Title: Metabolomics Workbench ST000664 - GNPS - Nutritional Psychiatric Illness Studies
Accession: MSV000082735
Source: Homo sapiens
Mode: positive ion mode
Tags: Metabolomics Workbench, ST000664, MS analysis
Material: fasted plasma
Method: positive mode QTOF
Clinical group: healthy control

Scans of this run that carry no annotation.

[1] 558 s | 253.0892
195.037(999)
116.969(709)
59.063(478)
253.093(91)
134.979(66)

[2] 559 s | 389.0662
195.036(999)
116.969(250)
371.054(182)
389.063(65)

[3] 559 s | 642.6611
607.566(999)
341.306(213)

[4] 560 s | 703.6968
703.694(999)
184.072(170)
701.352(31)
344.251(14)
640.619(13)
343.254(13)
640.643(12)
509.297(11)
422.321(10)

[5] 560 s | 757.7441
757.742(999)
675.589(608)
697.583(287)
100.113(280)
337.246(92)
338.243(48)
355.250(42)
184.072(32)
83.086(29)

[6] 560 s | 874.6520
680.619(999)
874.645(890)
217.018(459)

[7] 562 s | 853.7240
195.036(999)
196.039(161)
794.600(56)
116.968(44)

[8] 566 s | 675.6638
640.629(999)
360.353(161)
675.664(83)

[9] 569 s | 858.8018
858.795(999)
547.470(417)
841.688(88)
549.487(83)
195.034(57)
575.503(57)
59.063(43)
763.504(32)
184.073(30)
793.559(28)
601.524(24)
599.503(22)
782.736(21)
573.489(19)
573.472(19)
587.463(17)

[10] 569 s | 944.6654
569.331(999)
359.315(445)
944.652(267)
483.386(253)
341.303(224)
553.300(173)
625.458(120)
471.223(103)
927.622(91)
909.613(84)
597.437(83)
427.250(70)
927.652(61)
267.271(57)
485.235(42)

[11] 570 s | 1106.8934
1106.886(999)
703.513(274)
369.352(271)
870.705(57)
1046.571(36)
705.532(36)
421.284(32)
703.473(30)
968.766(28)
679.496(23)
395.369(22)
1002.620(21)
912.725(20)
385.223(18)
545.487(17)
347.261(17)
1097.738(15)
1071.833(15)
1046.685(14)
367.341(13)
357.254(13)

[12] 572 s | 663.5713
663.562(999)
369.352(965)
295.227(233)
277.214(121)
551.316(120)
495.268(112)
607.393(100)
